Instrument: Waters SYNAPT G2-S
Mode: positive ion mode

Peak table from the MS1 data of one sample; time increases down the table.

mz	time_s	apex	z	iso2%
785.658	770	8.5e2	1	-
816.676	770	8.4e2	-	-
647.502	770	8.1e2	-	-
111.092	770	7.7e2	-	-
824.731	770	7.7e2	-	-
547.470	770	7.5e2	-	-
808.698	770	6.8e2	1	-
831.694	770	6.7e2	-	-
810.723	770	6.0e2	-	-
317.135	770	6.0e2	-	-
551.502	770	5.7e2	-	-
621.486	770	5.4e2	-	-
798.704	770	5.3e2	-	-
839.704	770	5.3e2	-	-
703.546	770	4.8e2	-	-
633.503	770	4.5e2	-	-
809.739	770	3.9e2	-	-
841.648	770	3.7e2	-	-
228.233	770	3.7e2	-	-
251.125	770	3.3e2	-	-
266.998	770	3.2e2	-	-
577.518	773	2.1e3	1	-
813.657	773	2.0e3	-	-
589.481	773	1.9e3	-	-
445.222	773	1.2e3	-	-
782.681	773	8.4e2	1	-
771.632	773	8.3e2	-	-
837.738	773	7.0e2	-	-
822.725	773	6.1e2	-	-
710.627	773	5.3e2	-	-
817.692	773	5.2e2	-	-
732.618	773	5.0e2	-	-
289.155	773	5.0e2	-	-
221.085	773	4.2e2	-	-
631.490	773	4.1e2	-	-
537.485	773	4.0e2	-	-
631.564	773	4.0e2	-	-
285.132	773	3.7e2	-	-
507.437	773	3.5e2	-	-
782.720	773	3.0e2	-	-
599.501	778	2.0e3	1	-
753.676	778	2.0e3	1	-
597.487	778	1.3e3	1	-
335.125	778	1.3e3	-	-
354.285	778	1.3e3	-	-
151.123	778	4.6e2	-	-
755.617	778	4.5e2	1	-
773.660	778	4.3e2	-	-
794.725	778	4.0e2	-	-
827.631	778	3.4e2	-	-
727.659	778	3.3e2	-	-
493.385	778	3.1e2	-	-
481.423	778	3.0e2	-	-
342.019	778	3.0e2	-	-
804.705	782	1.5e3	1	-
138.103	782	9.6e2	-	-
591.494	782	8.6e2	-	-
103.076	782	7.9e2	-	-
808.735	782	6.8e2	-	-
834.714	782	6.8e2	-	-
703.580	782	6.4e2	-	-
799.607	782	6.2e2	-	-
139.098	782	5.5e2	-	-
282.221	782	5.5e2	-	-
239.089	782	5.0e2	-	-
827.706	782	4.4e2	-	-
207.033	782	3.7e2	-	-
820.701	786	1.3e3	1	-
796.696	786	1.1e3	1	-
590.483	786	9.1e2	-	-
613.480	786	8.4e2	-	-
791.694	786	7.5e2	-	-
837.728	786	7.3e2	-	-
838.741	786	7.3e2	-	-
685.615	786	7.2e2	-	-
811.673	786	5.9e2	-	-
571.470	786	4.7e2	-	-
759.584	786	4.6e2	-	-
846.674	786	4.6e2	-	-
605.547	786	4.6e2	-	-
654.634	786	4.2e2	-	-
810.708	786	4.2e2	-	-
250.178	786	4.0e2	-	-
839.755	786	3.9e2	-	-
283.225	786	3.7e2	-	-
619.520	786	3.3e2	-	-
251.047	786	3.2e2	-	-
689.569	790	1.9e3	1	-
829.686	790	1.7e3	1	-
281.051	790	1.0e3	-	-
657.578	790	5.6e2	-	-
261.146	790	3.8e2	-	-
771.647	795	2.0e3	-	-
802.657	795	1.4e3	1	-
770.632	795	1.3e3	-	-
257.134	795	1.3e3	-	-
315.177	795	1.3e3	-	-
840.673	795	1.1e3	-	-
731.614	795	1.0e3	-	-
717.598	795	1.0e3	1	-
660.597	795	1.0e3	-	-
387.136	795	7.7e2	-	-
825.696	795	7.5e2	-	-
429.121	795	7.4e2	-	-
799.675	795	7.0e2	-	-
787.629	798	2.0e3	1	-
231.124	798	1.7e3	-	-
148.087	798	1.4e3	-	-
813.692	798	1.3e3	1	-
817.600	798	6.5e2	-	-
136.087	798	5.6e2	-	-
175.098	798	5.6e2	-	-
140.069	802	2.0e3	-	-
125.071	802	1.5e3	-	-
121.040	802	9.7e2	-	-
290.074	802	3.6e2	-	-
204.889	807	1.9e3	-	-
112.967	807	1.7e3	-	-
130.958	807	1.3e3	-	-
156.890	807	1.2e3	-	-
133.064	807	1.0e3	-	-
116.975	807	1.0e3	-	-
215.888	807	8.0e2	-	-
133.974	807	7.8e2	-	-
186.900	807	7.5e2	-	-
186.922	807	7.3e2	-	-
138.980	807	5.3e2	-	-
202.895	807	4.1e2	-	-
244.917	807	3.1e2	-	-
111.969	810	1.7e3	-	-
108.962	810	9.8e2	-	-
127.980	810	4.8e2	-	-
154.990	810	2.9e2	-	-
109.970	815	6.2e2	-	-
137.964	815	6.0e2	-	-
104.009	815	4.3e2	-	-
170.930	818	4.4e2	-	-
144.992	823	1.2e3	-	-
114.962	823	5.3e2	-	-
160.964	823	5.2e2	-	-
392.818	826	2.3e2	-	-
157.897	826	2.1e2	-	-
138.964	830	1.0e3	-	-
239.957	830	7.1e2	-	-
135.992	830	5.5e2	-	-
139.963	830	3.5e2	-	-
193.945	830	3.2e2	-	-
297.873	830	2.5e2	-	-
103.009	830	1.7e2	-	-
201.887	835	1.0e3	-	-
159.957	835	6.8e2	-	-
122.967	835	4.6e2	-	-
173.930	835	4.3e2	-	-
234.865	835	3.9e2	-	-
182.932	835	3.0e2	-	-
173.869	835	2.0e2	-	-
218.867	838	3.2e2	-	-
321.886	838	3.1e2	-	-
213.890	838	2.6e2	-	-
171.943	838	2.2e2	-	-
172.977	843	7.9e2	-	-
124.956	843	5.0e2	-	-
219.899	843	4.6e2	-	-
311.836	843	3.9e2	-	-
309.080	843	3.7e2	-	-
325.868	843	3.2e2	-	-
210.938	843	2.8e2	-	-
408.855	843	2.5e2	-	-
348.885	843	2.2e2	-	-
183.923	843	1.7e2	-	-
114.971	846	1.1e3	-	-
269.917	846	6.1e2	-	-
367.826	846	4.1e2	-	-
158.004	846	2.8e2	-	-
358.838	846	2.5e2	-	-
411.757	846	2.4e2	-	-
201.926	846	2.3e2	-	-
347.847	846	2.3e2	-	-
269.874	846	2.2e2	-	-
189.944	846	2.1e2	-	-
376.847	846	1.6e2	-	-
191.932	851	7.6e2	-	-
138.991	851	5.0e2	-	-
262.861	851	5.0e2	-	-
237.941	851	3.8e2	-	-
367.832	851	2.3e2	-	-
261.131	851	2.1e2	-	-
192.949	854	2.1e3	-	-
130.967	854	1.9e3	-	-
158.962	854	1.2e3	-	-
251.902	854	7.7e2	-	-
243.899	854	5.3e2	-	-
194.006	854	3.2e2	-	-
127.977	854	2.3e2	-	-
179.937	854	2.2e2	-	-
141.072	854	2.1e2	-	-
184.970	854	1.6e2	-	-
194.954	854	1.6e2	-	-
267.952	858	2.7e2	-	-
252.897	858	1.9e2	-	-
227.935	858	1.5e2	-	-
411.799	862	1.7e2	-	-
271.909	866	2.0e2	-	-
182.935	866	1.9e2	-	-
314.879	874	2.2e2	-	-
407.821	878	3.9e2	-	-
234.943	878	3.1e2	-	-
